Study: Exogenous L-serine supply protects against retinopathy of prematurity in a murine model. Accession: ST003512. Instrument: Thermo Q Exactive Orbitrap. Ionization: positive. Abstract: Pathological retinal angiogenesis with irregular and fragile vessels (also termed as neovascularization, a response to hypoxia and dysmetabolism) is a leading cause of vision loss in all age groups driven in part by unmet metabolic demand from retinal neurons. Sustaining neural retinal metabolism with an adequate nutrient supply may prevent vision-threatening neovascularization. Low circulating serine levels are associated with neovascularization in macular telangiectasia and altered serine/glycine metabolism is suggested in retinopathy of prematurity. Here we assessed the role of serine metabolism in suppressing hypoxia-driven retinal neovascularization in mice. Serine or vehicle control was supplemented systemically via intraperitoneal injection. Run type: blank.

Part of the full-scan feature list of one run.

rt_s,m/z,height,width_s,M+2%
683,123.117,8.6e3,80,-
683,112.076,7.5e3,87,-
684,131.118,6.5e3,37,-
684,356.290,6.4e3,17,-
684,323.163,5.8e3,17,-
684,164.091,5.7e3,25,-
688,160.096,5.6e3,47,-
690,144.951,2.9e4,35,-
690,212.094,7.9e3,111,-
690,233.063,7.7e3,202,-
690,138.091,5.8e3,21,-
690,126.077,5.7e3,25,-
691,212.043,1.4e4,8,-
691,126.075,7.1e3,110,-
691,98.060,7.1e3,301,-
691,136.063,6.8e3,6,-
691,213.159,5.6e3,48,-
691,110.060,5.6e3,26,-
692,144.950,3.1e4,18,-
692,146.948,1.5e4,14,-
692,245.185,7.6e3,15,-
692,176.091,6.1e3,50,-
692,78.336,5.9e3,21,-
692,170.154,5.8e3,11,-
694,105.954,4.6e4,34,-
694,279.011,1.3e4,201,-
694,224.048,7.3e3,40,-
695,120.066,4.7e4,15,-
695,78.068,3.0e4,12,-
695,102.055,2.0e4,25,-
695,169.040,6.8e3,11,-
695,129.066,6.3e3,33,-
696,145.013,3.1e4,28,-
696,107.066,2.1e4,14,-
696,74.109,7.8e3,49,-
696,474.893,7.4e3,36,-
696,286.113,5.9e3,44,-
696,219.097,5.6e3,11,-
698,88.040,1.4e4,11,-
698,122.106,1.0e4,54,-
